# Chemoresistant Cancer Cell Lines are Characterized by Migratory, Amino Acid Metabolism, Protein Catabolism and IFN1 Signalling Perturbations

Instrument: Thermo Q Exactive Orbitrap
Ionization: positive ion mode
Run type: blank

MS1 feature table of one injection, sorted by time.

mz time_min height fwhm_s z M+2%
170.9501 13.70 6.3e5 8 - -
121.9584 13.71 3.9e5 5 - -
330.1239 13.73 5.5e5 7 - -
211.9130 13.74 7.4e5 16 - -
235.8883 13.74 7.1e5 21 - -
322.8276 13.74 6.0e5 24 - -
171.1491 13.74 4.4e5 6 - -
146.9645 13.76 9.2e5 31 - -
146.9339 13.76 7.3e5 45 - -
322.8671 13.76 5.6e5 32 - -
351.2278 13.77 6.6e5 11 - -
331.7560 13.77 3.2e5 8 - -
464.3349 13.79 1.0e6 15 - -
351.2729 13.79 6.1e5 48 - -
590.8570 13.79 5.0e5 21 - -
579.8647 13.79 4.8e5 13 - -
324.8656 13.80 6.1e5 39 - -
318.8810 13.80 5.7e5 11 - -
256.0589 13.80 4.4e5 10 - -
487.8681 13.80 4.2e5 7 - -
360.2559 13.82 4.4e5 8 - -
103.9506 13.82 4.4e5 33 - -
696.8524 13.84 5.4e5 6 - -
703.4982 13.84 5.3e5 21 - -
104.1071 13.84 5.2e5 10 - -
244.2015 13.85 5.7e5 16 - -
634.8505 13.87 5.3e5 9 - -
92.0583 13.87 4.6e5 58 - -
250.1609 13.88 7.1e5 14 - -
340.2811 13.88 6.5e5 24 - -
209.9147 13.88 6.3e5 24 - -
233.8753 13.88 4.5e5 6 - -
318.9194 13.90 6.0e5 15 - -
88.9787 13.90 3.6e5 10 - -
144.9580 13.91 1.2e6 15 - -
147.0017 13.91 1.1e6 13 - -
128.9339 13.91 8.1e5 5 - -
104.9590 13.91 7.6e5 54 - -
249.1847 13.91 6.0e5 55 - -
404.2321 13.93 8.3e5 18 2 -
717.3287 13.93 5.6e5 9 - -
153.8595 13.93 5.3e5 19 - -
443.9043 13.94 6.0e5 16 - -
217.1052 13.94 3.9e5 7 - -
579.8659 13.96 8.4e5 14 - -
790.3203 13.96 5.7e5 5 - -
227.1874 13.97 4.2e5 14 - -
225.1315 13.99 4.6e5 16 - -
128.9139 14.00 8.6e5 6 - -
1116.7516 14.00 6.6e5 7 - -
209.9726 14.00 6.2e5 12 - -
146.9341 14.00 6.0e5 22 - -
447.8500 14.02 5.4e5 18 - -
396.2184 14.03 5.0e5 15 - -
88.9781 14.03 5.0e5 13 - -
86.5363 14.03 3.7e5 13 - -
681.5176 14.05 5.5e5 21 - -
212.0849 14.06 5.3e5 6 - -
103.9507 14.06 4.8e5 47 - -
212.0875 14.06 3.4e5 6 - -
128.9169 14.08 7.1e5 4 - -
209.1649 14.08 4.8e5 7 - -
288.2529 14.08 4.3e5 6 - -
415.2227 14.08 3.8e5 7 - -
212.1056 14.09 6.2e5 11 - -
88.9779 14.09 6.0e5 26 - -
104.1070 14.09 5.4e5 14 - -
211.9131 14.09 4.9e5 9 - -
324.8258 14.11 6.4e5 31 - -
352.7546 14.11 4.9e5 28 - -
144.9370 14.12 1.1e6 7 - -
801.3134 14.12 5.7e5 12 - -
86.5363 14.12 5.4e5 5 - -
948.7759 14.14 7.7e5 25 - -
356.2796 14.17 7.4e5 18 - -
1147.7308 14.17 6.2e5 7 - -
217.0334 14.17 4.6e5 8 - -
146.9582 14.18 7.3e5 9 - -
843.8055 14.18 5.8e5 5 - -
686.3310 14.20 5.8e5 9 - -
212.9462 14.20 5.6e5 7 - -
780.8332 14.21 5.8e5 18 - -
86.5362 14.23 6.1e5 9 - -
130.1592 14.23 5.3e5 8 - -
186.9567 14.23 4.3e5 15 - -
253.9330 14.24 5.1e5 10 - -
1138.7461 14.26 5.4e5 6 - -
209.9147 14.26 4.2e5 8 - -
146.9962 14.27 8.5e5 5 - -
826.7402 14.27 5.3e5 5 - -
233.9273 14.29 7.2e5 9 - -
98.3103 14.29 5.9e5 35 - -
249.1849 14.30 8.8e5 17 - -
633.3492 14.30 6.8e5 14 - -
209.9727 14.30 6.7e5 14 - -
1222.7212 14.30 6.4e5 9 - -
144.9370 14.32 1.1e6 19 - -
696.8533 14.32 9.9e5 23 - -
1179.2317 14.32 7.8e5 5 - -
833.7831 14.32 7.6e5 5 - -
703.4986 14.33 9.4e5 28 - -
694.7857 14.33 6.0e5 4 - -
90.0915 14.33 5.4e5 33 - -
907.7792 14.33 4.7e5 8 - -
256.0589 14.33 4.6e5 15 - -
120.9823 14.33 4.6e5 16 - -
874.3054 14.35 7.5e5 8 - -
146.9645 14.36 6.7e5 5 - -
1167.7392 14.38 8.0e5 12 - -
351.2277 14.38 6.9e5 16 - -
675.8407 14.38 5.0e5 7 - -
123.0552 14.38 4.7e5 16 - -
502.7113 14.41 5.7e5 8 - -
285.2409 14.41 5.3e5 10 - -
173.0789 14.41 5.2e5 19 - -
244.2016 14.41 5.1e5 13 - -
1116.7509 14.42 1.1e6 8 - -
128.9915 14.42 1.1e6 24 - -
145.0279 14.42 1.1e6 16 - -
958.2841 14.42 7.0e5 13 - -
146.9606 14.44 1.1e6 15 - -
864.7889 14.44 1.0e6 5 - -
548.8328 14.44 3.6e5 7 - -
927.7896 14.45 6.7e5 15 - -
146.9961 14.45 6.2e5 14 - -
938.2783 14.45 5.0e5 9 - -
488.8702 14.47 7.6e5 34 - -
98.3096 14.47 5.7e5 10 - -
780.8329 14.48 8.7e5 8 - -
1032.7708 14.48 7.7e5 20 - -
548.9092 14.48 6.5e5 4 - -
212.9462 14.48 5.9e5 8 - -
950.7374 14.50 9.3e5 22 - -
128.9152 14.51 9.7e5 22 - -
572.8515 14.51 5.7e5 7 - -
559.8566 14.53 8.8e5 35 - -
664.8501 14.53 4.5e5 6 - -
91.4215 14.53 4.0e5 8 - -
832.8128 14.54 1.2e6 11 - -
415.2235 14.54 8.1e5 8 - -
780.8039 14.54 7.9e5 6 - -
285.8167 14.54 5.5e5 33 - -
146.9335 14.54 5.5e5 7 - -
706.8399 14.54 5.1e5 11 - -
95.8678 14.54 5.1e5 34 - -
896.2875 14.56 7.9e5 10 - -
356.2794 14.56 6.5e5 10 - -
622.3576 14.56 6.2e5 10 - -
764.7374 14.56 5.5e5 8 - -
665.8219 14.58 8.5e5 11 - -
664.3497 14.58 7.7e5 34 - -
916.7954 14.58 6.2e5 8 - -
886.7967 14.59 8.4e5 32 - -
98.3103 14.59 7.5e5 12 - -
241.8811 14.59 6.3e5 14 - -
1054.7504 14.59 6.0e5 9 - -
296.9359 14.61 6.3e5 24 - -
1001.7477 14.61 6.2e5 10 - -
464.9171 14.61 5.9e5 8 - -
160.1809 14.61 5.0e5 8 - -
387.2477 14.61 4.9e5 6 - -
145.0288 14.62 9.4e5 22 - -
88.9787 14.62 9.3e5 34 - -
854.2944 14.62 8.2e5 25 - -
281.8206 14.62 6.7e5 13 - -
135.6365 14.62 4.6e5 5 - -
147.0278 14.62 4.4e5 9 - -
147.0011 14.64 1.2e6 18 - -
173.0786 14.64 6.1e5 7 - -
464.8575 14.64 5.6e5 16 - -
146.9926 14.65 9.8e5 7 - -
1022.2600 14.65 6.5e5 5 - -
256.0589 14.65 4.1e5 7 - -
104.1070 14.65 3.6e5 8 - -
823.7963 14.67 1.1e6 17 - -
1095.2488 14.67 8.9e5 17 - -
864.8016 14.67 8.0e5 6 - -
128.9937 14.68 1.1e6 9 - -
1273.7070 14.68 7.8e5 12 - -
146.9608 14.68 7.4e5 9 - -
402.9098 14.68 6.2e5 20 - -
105.1993 14.68 6.0e5 25 - -
874.8047 14.70 1.2e6 8 - -
233.9274 14.70 7.0e5 21 - -
212.8971 14.70 6.5e5 35 - -
572.8518 14.70 6.0e5 5 - -
466.8424 14.70 5.8e5 5 - -
748.8302 14.70 5.5e5 9 - -
327.8464 14.70 5.3e5 11 - -
958.2857 14.71 9.2e5 19 - -
917.7660 14.71 7.3e5 21 - -
778.9023 14.71 6.3e5 6 - -
791.7926 14.71 5.7e5 8 - -
728.3225 14.73 9.2e5 9 - -
896.2852 14.73 7.5e5 6 - -
633.3490 14.73 6.2e5 22 - -
103.9506 14.73 4.2e5 7 - -
759.8225 14.74 8.3e5 51 - -
144.9364 14.76 9.3e5 24 - -
833.7835 14.76 8.6e5 14 - -
